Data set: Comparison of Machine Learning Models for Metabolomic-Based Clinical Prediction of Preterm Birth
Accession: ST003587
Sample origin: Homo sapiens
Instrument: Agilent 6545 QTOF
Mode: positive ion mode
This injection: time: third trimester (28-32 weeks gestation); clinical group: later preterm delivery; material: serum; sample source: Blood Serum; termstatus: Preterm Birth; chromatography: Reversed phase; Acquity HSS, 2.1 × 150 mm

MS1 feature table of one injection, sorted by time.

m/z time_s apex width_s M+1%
649.447 652 2.3e3 10 35
431.278 653 5.0e3 11 48
514.653 653 7.6e2 13 80
379.187 653 4.7e3 3 20
368.314 654 1.8e3 4 -
314.304 654 1.0e3 3 -
343.223 655 5.9e3 5 18
526.840 655 3.2e3 13 -
354.262 655 1.2e3 3 -
269.246 655 8.0e2 4 -
323.257 655 7.9e2 4 -
366.299 655 7.8e2 4 -
331.187 655 5.6e3 3 15
839.568 655 1.7e3 11 44
640.934 655 1.2e3 11 30
339.157 655 2.0e3 4 21
329.207 655 1.2e3 5 -
515.347 656 8.5e2 11 52
315.228 656 1.0e3 9 -
523.861 657 2.7e3 12 20
579.291 657 5.0e3 3 30
324.216 657 4.2e3 5 23
524.362 658 1.6e3 12 32
411.092 658 2.5e3 4 30
409.197 658 1.9e3 5 -
618.921 659 1.3e3 11 38
622.401 659 8.7e2 14 -
499.978 660 8.0e2 13 -
621.399 661 3.1e3 13 66
91.504 661 3.5e3 163 -
795.542 661 1.9e3 11 -
619.422 661 9.3e2 12 -
591.405 661 8.7e2 4 39
379.187 662 5.2e3 5 22
354.262 662 1.1e3 4 -
547.379 663 1.4e3 4 -
353.207 663 1.8e3 3 21
501.848 663 2.7e3 11 -
504.326 664 5.8e3 12 55
503.353 664 2.2e3 4 -
605.421 664 1.0e3 9 -
409.265 665 2.5e3 12 46
201.975 665 1.2e3 83 -
502.349 665 1.2e3 13 -
796.545 665 7.6e2 11 -
331.223 665 3.2e3 5 19
305.246 665 2.2e3 4 21
596.908 665 1.5e3 13 -
124.964 665 1.1e3 136 -
631.468 666 9.1e2 3 -
459.327 666 3.4e3 4 -
350.304 666 2.4e3 4 22
599.386 667 3.8e3 13 59
223.987 667 7.8e2 94 -
485.304 667 7.6e2 14 -
415.301 667 4.9e3 4 23
597.409 667 9.1e2 14 -
186.583 668 2.0e3 4 27
473.285 668 7.9e2 4 -
166.070 668 8.9e2 4 -
341.207 670 1.1e3 5 -
581.364 670 9.0e2 7 41
694.446 671 9.1e2 14 38
482.314 672 5.5e3 11 46
479.835 673 1.7e3 12 -
577.373 673 3.7e3 12 -
361.176 673 1.5e3 6 -
545.306 673 8.9e2 4 30
751.515 674 1.8e3 10 40
574.895 674 1.5e3 13 79
577.874 674 2.2e3 13 -
480.336 675 1.0e3 11 -
366.206 675 8.4e2 3 -
373.233 675 7.5e2 5 -
578.375 676 7.9e2 13 -
672.433 677 1.3e3 14 66
349.176 678 1.3e3 4 -
391.186 678 8.9e2 4 -
439.187 679 1.2e3 4 33
211.112 679 8.1e2 4 -
669.955 679 7.3e2 12 -
457.821 680 1.3e3 13 -
375.249 680 7.8e2 6 -
509.307 681 1.7e3 7 25
485.285 681 8.3e2 4 -
555.359 681 3.6e3 12 51
460.299 681 3.2e3 12 15
552.882 681 1.6e3 13 -
433.254 681 9.8e2 4 -
361.176 681 1.2e3 8 -
650.420 682 1.5e3 13 72
321.239 682 1.1e3 5 -
460.801 682 1.5e3 13 34
341.265 682 1.0e3 6 -
505.348 683 1.1e3 4 -
553.383 683 9.0e2 13 50
707.489 683 1.1e3 9 -
524.369 684 1.5e3 8 -
647.941 684 8.0e2 13 -
649.447 685 7.6e2 6 -
336.288 687 7.8e2 5 -
479.260 688 1.2e3 5 30
605.421 688 1.0e3 6 -
287.235 688 1.0e3 4 -
305.246 689 2.2e3 4 20
723.427 689 7.4e2 4 50
530.869 689 1.4e3 12 65
182.961 690 8.4e2 101 -
533.848 691 1.6e3 14 41
438.286 691 1.6e3 13 -
561.396 691 1.5e3 6 29
628.406 691 1.5e3 14 65
533.346 692 3.0e3 13 -
517.369 692 1.3e3 6 -
438.788 692 8.7e2 10 -
625.929 692 8.6e2 13 -
233.189 693 1.2e3 4 -
473.343 694 1.4e3 6 26
429.317 695 1.3e3 6 31
512.502 697 2.3e3 6 35
606.393 697 1.6e3 14 59
118.122 698 1.3e3 115 -
511.333 699 2.6e3 11 48
508.856 699 1.0e3 12 -
331.222 699 9.0e2 4 -
315.228 700 1.5e3 5 -
448.288 700 1.5e3 4 -
603.915 700 8.8e2 13 -
416.273 700 7.7e2 11 48
311.218 702 8.5e2 4 -
358.272 702 1.2e3 5 26
549.338 703 1.4e3 4 31
329.243 703 1.1e3 4 -
493.275 704 1.7e3 4 30
487.340 704 1.2e3 11 -
584.882 704 9.4e2 13 -
429.317 706 7.4e2 4 -
315.228 706 3.0e3 4 19
297.239 706 2.1e3 4 -
341.265 706 1.6e3 4 22
581.902 706 7.7e2 12 -
385.291 706 9.4e2 3 -
584.380 707 1.5e3 13 24
507.363 707 1.2e3 6 -
199.169 707 2.6e3 4 15
111.116 707 2.1e3 4 -
332.278 707 1.5e3 5 21
486.843 707 8.4e2 12 -
489.320 708 1.6e3 12 53
481.348 708 1.3e3 4 29
425.361 710 7.9e2 3 -
465.354 711 1.6e3 4 -
562.367 713 1.2e3 12 65
329.244 716 3.4e3 5 19
335.150 716 2.5e3 4 19
279.231 716 8.4e2 4 -
466.533 716 1.8e3 7 35
352.320 716 1.8e3 5 24
496.362 717 5.8e3 3 26
573.338 717 7.6e2 3 44
467.307 718 8.3e2 10 52
467.371 719 7.9e2 6 -
103.955 720 4.0e3 101 -
355.280 720 1.7e3 7 -
540.533 721 3.7e3 6 31
350.304 721 2.1e3 7 25
311.254 721 2.0e3 11 20
273.220 722 1.2e3 4 31
540.354 722 7.6e2 15 -
751.459 722 7.4e2 3 -
489.353 722 4.7e3 3 26
509.380 722 3.5e3 3 26
531.364 722 1.5e3 2 29
512.429 722 8.7e2 4 -
619.437 722 8.5e2 6 34
533.380 723 2.5e3 4 32
475.301 723 1.8e3 3 26
305.246 723 1.7e3 7 22
487.338 723 1.5e3 4 32
511.335 723 1.2e3 3 30
459.268 723 6.0e3 2 28
460.362 723 4.8e3 3 23
226.951 723 1.4e3 4 -
343.222 723 1.0e3 5 -
513.352 723 9.7e2 4 36
415.304 723 9.5e2 3 -
90.976 723 9.5e2 4 -
326.161 723 9.0e2 5 -
527.254 723 7.4e2 2 -
140.068 723 1.3e3 7 -
463.337 723 1.1e3 3 -
432.330 723 1.1e3 3 40
557.379 723 7.9e2 4 44
485.320 723 7.7e2 4 -
329.244 724 4.2e3 4 -
507.363 724 1.8e3 5 32
491.369 724 1.4e3 4 -
475.337 724 1.2e3 6 28
537.339 724 1.1e3 4 32
507.292 724 1.5e3 5 30
575.410 724 1.1e3 7 37
485.111 725 3.5e3 3 33
508.187 725 1.1e3 3 34
461.322 725 1.4e3 5 -
531.381 725 1.4e3 7 31
530.366 726 7.7e2 4 -
526.429 726 7.5e2 8 -
487.357 727 1.4e3 7 -
124.087 729 1.8e3 144 -
443.332 729 1.4e3 8 -
105.953 729 1.5e3 94 -
123.091 730 2.0e3 273 -
399.306 730 9.9e2 8 -
518.342 732 7.7e2 12 -
333.275 733 8.0e2 4 -
373.210 733 2.8e3 5 20
330.248 733 8.8e2 6 -
329.245 734 4.3e3 6 -
586.429 734 7.4e2 5 43
563.354 735 1.9e3 4 30
509.379 735 1.8e3 5 30
352.177 736 3.2e3 5 20
311.149 736 1.5e3 4 -
516.367 736 1.1e3 4 -
493.290 736 7.4e2 3 -
100.956 739 1.6e3 17 -
145.954 739 1.7e3 14 -
350.304 739 1.2e3 5 25
490.352 739 6.0e3 4 27
98.961 739 5.0e3 15 -
520.580 739 8.9e2 11 35
809.500 741 2.0e3 3 38
467.275 741 1.3e3 5 31
489.353 742 3.2e3 6 -
508.579 742 8.3e2 9 39
349.210 742 2.1e3 3 21
515.368 742 1.3e3 5 -
365.159 742 9.5e2 5 -
451.301 742 9.0e2 3 -
467.371 742 8.8e2 6 -
417.197 742 8.8e2 4 -
305.246 742 5.0e3 4 20
487.337 742 1.6e3 4 30
513.352 742 1.3e3 4 32
485.321 742 9.0e2 4 33
557.378 743 1.2e3 5 36
541.384 743 1.2e3 4 30
429.153 743 1.1e3 6 -
140.068 743 1.6e3 4 -
511.335 743 8.9e2 5 -
111.020 744 7.8e2 63 -
357.238 746 8.2e2 5 -
737.442 746 7.7e2 3 -
381.203 746 9.8e2 5 -
114.956 746 8.0e2 5 -
101.964 746 7.4e2 6 -
126.967 746 8.1e2 5 -
140.995 747 1.4e3 14 -
139.987 747 1.2e3 15 -
99.968 747 1.9e3 13 -
85.941 747 8.5e2 16 -
143.959 747 4.2e3 15 -
568.564 747 7.6e2 10 -
548.393 748 1.9e3 3 32
659.286 749 5.1e3 5 28
339.162 749 5.8e3 7 -
525.317 749 5.0e3 3 27
451.301 749 1.3e3 4 28
727.273 749 1.4e3 2 33
577.405 749 7.9e2 4 -
343.222 750 3.0e3 4 23
405.153 750 1.5e3 8 23
581.376 750 1.4e3 4 34
529.346 750 1.1e3 4 39
631.452 750 8.4e2 4 35
515.368 750 2.6e3 4 30
140.068 750 2.5e3 6 -
533.378 750 2.0e3 4 29
507.364 750 1.9e3 4 29
90.976 750 1.4e3 4 -
325.210 750 1.1e3 4 -
707.375 750 9.2e2 3 -
483.304 750 8.8e2 4 -
393.197 750 7.9e2 4 -
441.294 750 7.4e2 5 -
485.320 750 5.4e3 3 22
511.335 750 3.3e3 4 24
461.322 750 2.5e3 4 31
633.468 750 2.2e3 4 35
226.950 750 1.9e3 7 -
491.368 750 1.9e3 4 23
583.392 750 1.8e3 5 34
579.359 750 1.7e3 3 31
517.384 750 1.5e3 6 31
507.302 750 1.3e3 4 29
475.337 750 1.3e3 4 24
340.164 750 1.2e3 7 -
467.308 750 9.1e2 4 29
530.439 750 8.6e2 4 38
338.169 751 2.8e3 7 -
281.247 751 1.6e3 5 29
541.384 751 1.5e3 5 32
539.367 751 1.2e3 5 -
537.350 751 9.3e2 4 33
341.159 751 9.0e2 7 -
555.361 751 8.5e2 4 37
499.335 751 7.9e2 5 -
437.192 751 1.6e3 8 -
533.317 751 8.0e2 5 -
635.483 751 1.9e3 3 35
553.344 752 1.8e3 3 29
640.343 752 9.9e2 3 41
615.457 752 8.3e2 4 40
532.455 752 1.2e3 4 33
486.413 753 1.0e3 8 -
577.370 753 7.8e2 3 -
381.203 754 1.1e3 5 -
510.413 755 1.5e3 4 -
512.429 755 8.7e2 19 -
477.353 755 2.1e3 3 31
500.429 755 7.4e2 3 -
99.968 757 1.8e3 12 -
101.964 757 7.2e2 12 -
100.956 757 1.2e3 12 -
139.987 757 1.2e3 11 -
186.980 757 2.4e3 10 -
145.954 758 1.6e3 13 -
558.471 758 1.1e3 4 37
243.884 759 9.6e2 11 -
143.959 759 3.7e3 20 -
140.995 761 1.3e3 20 -
460.268 763 1.4e3 23 -
533.379 763 1.1e3 5 -
487.338 764 3.8e3 3 25
502.351 764 1.2e3 3 40
510.413 764 8.9e2 4 -
363.182 765 4.2e3 3 19
584.486 765 1.4e3 6 35
574.408 765 1.3e3 3 31
409.327 765 1.0e3 3 -
521.418 766 1.1e3 6 37
491.309 767 1.4e3 5 -
513.290 767 7.8e2 5 -
558.397 767 9.3e2 3 -
479.311 771 3.6e3 4 27
439.319 771 1.6e3 3 33
584.487 775 5.0e3 5 28
521.418 775 4.7e3 6 30
582.206 777 1.2e3 2 51
559.129 777 1.1e3 2 47
539.428 778 1.3e3 7 -
614.456 778 8.3e2 9 -
605.375 778 2.7e3 3 33
519.401 778 1.2e3 5 26
613.366 778 1.2e3 6 40
557.378 778 1.0e3 6 -
541.384 779 5.1e3 4 51
559.394 779 4.3e3 3 23
519.307 779 2.5e3 3 26
535.395 779 9.7e2 7 -
635.483 779 1.5e3 5 42
463.337 779 7.1e2 5 -
511.335 779 2.9e3 5 25
543.399 779 2.6e3 6 22
140.068 779 1.8e3 7 -
581.375 779 7.9e2 5 -
509.380 779 7.7e2 3 -
633.468 780 2.0e3 6 34
675.377 780 1.1e3 4 36
281.247 780 1.1e3 4 -
558.471 780 8.1e2 5 38
648.403 780 7.2e2 4 36
579.401 780 7.7e2 3 -
541.444 780 7.3e2 4 40
586.502 780 4.6e3 5 29
493.325 780 2.5e3 6 -
90.976 780 2.1e3 5 -
537.350 780 2.0e3 5 26
437.192 780 1.5e3 9 -
613.441 780 1.4e3 6 -
107.966 780 1.0e3 98 -
565.381 780 9.0e2 6 -
317.269 780 7.4e2 4 -
631.452 781 8.4e2 6 40
539.367 781 2.0e3 5 26
517.384 781 1.8e3 5 31
469.325 781 8.5e2 5 -
491.308 781 7.2e2 5 -
226.951 781 3.6e3 7 -
158.963 782 2.0e3 17 -
395.219 783 3.5e3 9 21
501.293 783 8.2e2 2 -
597.447 783 7.8e2 3 37
406.328 785 3.2e3 7 -
514.445 785 6.0e3 4 27
469.387 785 2.3e3 4 27
617.473 788 5.5e3 4 28
489.353 788 3.0e3 3 28
639.455 788 2.1e3 4 43
535.333 788 1.9e3 4 -
